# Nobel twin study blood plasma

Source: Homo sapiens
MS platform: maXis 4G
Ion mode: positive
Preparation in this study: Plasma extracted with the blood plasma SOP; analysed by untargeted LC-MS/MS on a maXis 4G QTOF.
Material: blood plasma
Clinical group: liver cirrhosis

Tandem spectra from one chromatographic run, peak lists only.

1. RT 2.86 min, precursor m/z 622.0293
{"peak_list": {"167.939": 4, "227.924": 3, "236.853": 3, "243.939": 4, "246.918": 3, "252.927": 3, "267.941": 6, "269.935": 4, "290.933": 3, "309.962": 3, "331.950": 3, "352.942": 3, "393.971": 5, "478.964": 3, "540.006": 11, "541.010": 5, "558.020": 5, "622.028": 100}}

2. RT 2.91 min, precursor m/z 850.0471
{"peak_list": {"152.998": 7, "162.960": 8, "175.986": 10, "227.925": 12, "228.905": 11, "333.015": 7, "543.962": 8, "545.249": 11, "556.812": 7, "562.032": 10, "563.957": 14, "709.530": 7, "806.428": 8, "808.005": 100, "808.998": 18, "809.985": 10, "825.091": 9, "850.057": 25}}

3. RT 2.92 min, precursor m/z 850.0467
{"peak_list": {"229.921": 4, "245.938": 4, "248.917": 4, "254.969": 4, "258.953": 7, "262.887": 4, "320.899": 5, "359.960": 4, "369.951": 6, "616.051": 6, "654.376": 5, "675.270": 5, "675.977": 4, "677.752": 4, "710.876": 4, "807.999": 100, "809.001": 14, "850.048": 24}}

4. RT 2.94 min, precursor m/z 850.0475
{"peak_list": {"147.112": 7, "190.911": 11, "223.009": 7, "228.907": 16, "245.930": 7, "250.913": 13, "282.073": 10, "283.080": 7, "299.932": 14, "344.939": 8, "354.024": 9, "392.238": 9, "523.947": 7, "544.897": 9, "808.003": 100, "809.011": 27, "845.094": 9, "850.044": 25}}

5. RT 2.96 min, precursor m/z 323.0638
{"peak_list": {"165.862": 5, "241.152": 4, "251.080": 5, "280.061": 44, "281.064": 8, "282.057": 5, "282.991": 5, "290.042": 6, "293.034": 7, "300.159": 4, "304.811": 8, "306.044": 23, "307.039": 8, "307.114": 4, "321.030": 5, "321.069": 71, "321.236": 4, "323.065": 100}}

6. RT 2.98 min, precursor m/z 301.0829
{"peak_list": {"166.069": 15, "190.069": 10, "191.072": 37, "193.087": 10, "194.056": 13, "196.074": 100, "222.053": 28, "223.056": 18, "238.069": 64, "239.038": 31, "239.071": 19, "240.064": 22, "241.071": 10, "254.063": 34, "256.047": 10, "258.072": 33, "282.064": 18, "299.087": 26}}

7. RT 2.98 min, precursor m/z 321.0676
{"peak_list": {"125.007": 7, "149.052": 10, "169.069": 7, "170.111": 6, "171.036": 7, "197.081": 7, "199.082": 9, "221.091": 9, "226.092": 8, "248.008": 9, "249.011": 6, "263.085": 8, "289.044": 9, "301.115": 11, "306.042": 17, "319.167": 8, "319.227": 6, "321.067": 100}}

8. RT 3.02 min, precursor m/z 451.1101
{"peak_list": {"100.995": 3, "107.088": 2, "132.085": 3, "169.090": 3, "275.079": 100, "276.081": 20, "285.906": 3, "293.091": 12, "306.118": 3, "318.013": 4, "318.961": 3, "328.957": 3, "331.193": 2, "383.057": 3, "409.128": 3, "409.278": 2, "449.494": 3, "451.113": 61}}

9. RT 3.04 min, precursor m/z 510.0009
{"peak_list": {"227.115": 28, "246.025": 47, "269.132": 38, "273.179": 24, "276.332": 22, "280.026": 59, "287.154": 23, "291.043": 100, "309.029": 28, "309.056": 82, "313.123": 33, "327.066": 83, "331.123": 22, "334.176": 29, "336.059": 35, "356.066": 21, "467.075": 26, "485.088": 23}}

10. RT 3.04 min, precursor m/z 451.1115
{"peak_list": {"123.081": 2, "181.091": 2, "206.052": 2, "207.958": 3, "244.934": 3, "253.098": 2, "274.103": 2, "275.080": 100, "276.082": 18, "279.123": 2, "291.121": 2, "298.037": 2, "327.077": 2, "329.121": 3, "374.029": 2, "403.344": 2, "451.114": 41}}

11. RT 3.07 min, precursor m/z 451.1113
{"peak_list": {"96.984": 13, "131.003": 14, "186.924": 14, "214.950": 18, "217.976": 14, "275.082": 100, "276.086": 33, "306.131": 15, "308.055": 16, "317.187": 17, "320.719": 23, "331.205": 13, "335.070": 13, "371.157": 15, "372.959": 16, "383.291": 16, "404.970": 22, "451.116": 94}}

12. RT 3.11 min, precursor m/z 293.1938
{"peak_list": {"156.137": 43, "171.070": 13, "172.075": 10, "175.064": 10, "194.085": 38, "202.128": 12, "207.093": 12, "207.127": 16, "211.128": 70, "212.094": 61, "220.131": 41, "230.107": 100, "231.111": 21, "248.118": 29, "279.689": 61, "280.188": 23, "288.692": 9, "293.194": 24}}

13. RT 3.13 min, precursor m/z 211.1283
{"peak_list": {"82.027": 11, "105.005": 8, "105.032": 49, "129.050": 11, "144.098": 10, "145.963": 8, "149.060": 100, "150.059": 15, "159.063": 11, "166.053": 11, "170.987": 9, "179.016": 12, "180.060": 9, "183.102": 11, "193.062": 10, "198.130": 12, "209.103": 10, "211.129": 33}}

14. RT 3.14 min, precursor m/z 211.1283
{"peak_list": {"81.067": 9, "89.060": 10, "97.103": 12, "105.034": 29, "111.040": 11, "126.996": 9, "140.037": 6, "149.060": 100, "168.949": 10, "168.981": 10, "171.108": 6, "177.917": 9, "178.068": 8, "180.081": 28, "189.075": 5, "192.097": 7}}

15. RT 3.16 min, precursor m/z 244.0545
{"peak_list": {"142.064": 15, "142.995": 15, "156.039": 25, "156.141": 15, "157.133": 13, "161.094": 14, "165.044": 53, "170.060": 43, "174.048": 13, "176.044": 15, "183.148": 70, "194.071": 13, "194.094": 32, "205.132": 63, "213.054": 13, "217.035": 14, "235.059": 20, "244.053": 100}}

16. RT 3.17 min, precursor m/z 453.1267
{"peak_list": {"180.081": 7, "194.098": 12, "255.117": 6, "256.108": 2, "274.084": 4, "277.095": 100, "278.099": 18, "453.129": 89}}

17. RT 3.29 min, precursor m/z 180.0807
{"peak_list": {"123.079": 9, "125.021": 5, "134.099": 10, "137.070": 8, "177.043": 8, "177.069": 11, "180.083": 100}}

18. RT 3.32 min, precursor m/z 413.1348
{"peak_list": {"131.875": 4, "140.035": 4, "165.071": 5, "191.069": 4, "192.080": 100, "193.084": 15, "194.097": 12, "220.076": 34, "237.102": 54, "238.103": 7, "279.112": 10, "303.116": 11, "304.118": 4, "377.112": 7, "395.086": 4, "395.127": 36, "396.130": 9, "413.131": 21}}

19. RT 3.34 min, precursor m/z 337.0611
{"peak_list": {"128.048": 4, "128.983": 2, "131.086": 3, "166.973": 3, "199.076": 2, "210.148": 4, "221.102": 3, "223.045": 3, "224.075": 3, "254.043": 3, "261.072": 3, "275.083": 6, "276.731": 3, "280.034": 2, "290.126": 4, "301.064": 3, "335.190": 4, "337.063": 100}}

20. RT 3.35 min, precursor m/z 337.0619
{"peak_list": {"84.082": 4, "127.032": 3, "151.010": 3, "169.084": 3, "180.078": 3, "199.032": 4, "203.176": 3, "251.023": 4, "270.039": 3, "276.726": 3, "277.095": 7, "279.089": 5, "279.126": 3, "324.218": 3, "328.989": 3, "335.151": 7, "335.175": 5, "337.062": 100}}

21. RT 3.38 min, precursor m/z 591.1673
{"peak_list": {"277.095": 39, "278.095": 8, "335.052": 2, "337.062": 100, "338.065": 25, "339.065": 5, "547.173": 3}}

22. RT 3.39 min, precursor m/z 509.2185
{"peak_list": {"180.080": 35, "181.083": 2, "193.086": 4, "194.096": 77, "195.100": 7, "210.094": 3, "212.106": 2, "237.103": 5, "238.087": 35, "239.090": 9, "253.097": 3, "255.114": 100, "256.117": 23, "277.092": 2}}

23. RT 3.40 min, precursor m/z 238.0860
{"peak_list": {"153.000": 3, "165.049": 2, "177.090": 4, "178.068": 6, "180.081": 100, "181.083": 5, "185.072": 3, "193.088": 7, "194.097": 26, "198.958": 3, "210.093": 3}}

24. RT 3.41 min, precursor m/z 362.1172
{"peak_list": {"120.081": 7, "125.001": 4, "135.064": 3, "149.071": 14, "150.090": 22, "151.099": 5, "166.089": 3, "168.103": 10, "195.020": 5, "214.053": 7, "215.057": 3, "232.063": 3, "268.108": 3, "283.131": 5, "292.912": 3, "298.153": 11, "299.150": 4, "362.120": 100}}

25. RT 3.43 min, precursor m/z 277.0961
{"peak_list": {"83.008": 14, "142.101": 8, "149.023": 7, "168.025": 10, "176.099": 9, "181.934": 8, "220.929": 9, "225.074": 8, "233.077": 8, "240.071": 10, "243.085": 8, "250.928": 7, "252.107": 11, "253.104": 11, "258.097": 8, "267.018": 10, "275.084": 8, "277.098": 100}}

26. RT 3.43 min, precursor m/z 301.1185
{"peak_list": {"118.072": 17, "142.054": 17, "183.092": 14, "184.097": 14, "191.908": 15, "196.078": 14, "203.144": 14, "211.089": 16, "211.177": 16, "226.073": 44, "232.997": 14, "241.098": 100, "242.099": 17, "255.110": 33, "262.046": 16, "283.105": 36, "289.111": 16, "301.121": 74}}

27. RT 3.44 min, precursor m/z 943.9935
{"peak_list": {"169.108": 9, "272.211": 9, "272.946": 9, "290.834": 9, "305.014": 9, "309.181": 10, "367.868": 8, "423.161": 8, "454.865": 8, "565.228": 8, "566.254": 8, "621.649": 8, "634.603": 11, "683.752": 11, "701.467": 8, "709.307": 8, "874.251": 12, "943.986": 100}}

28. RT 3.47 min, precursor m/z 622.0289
{"peak_list": {"183.949": 2, "228.910": 3, "245.934": 3, "246.041": 3, "267.953": 3, "269.939": 3, "287.942": 5, "291.944": 4, "311.954": 2, "329.959": 5, "349.968": 3, "354.954": 3, "375.982": 2, "413.980": 2, "477.988": 3, "540.010": 11, "558.014": 5, "622.031": 100}}

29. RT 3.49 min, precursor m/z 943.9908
{"peak_list": {"80.946": 5, "129.100": 6, "158.874": 10, "222.880": 5, "249.121": 8, "320.030": 6, "383.985": 6, "388.820": 7, "397.680": 6, "498.484": 6, "556.704": 6, "583.860": 7, "627.621": 5, "657.008": 7, "821.840": 5, "834.564": 7, "884.641": 6, "943.994": 100}}

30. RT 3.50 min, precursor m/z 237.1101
{"peak_list": {"139.034": 8, "153.091": 11, "162.994": 10, "164.048": 9, "177.084": 20, "180.034": 16, "180.083": 17, "194.114": 8, "195.013": 7, "198.011": 12, "204.935": 7, "206.085": 10, "222.047": 9, "226.949": 10, "228.945": 8, "231.953": 9, "233.011": 11, "237.112": 100}}
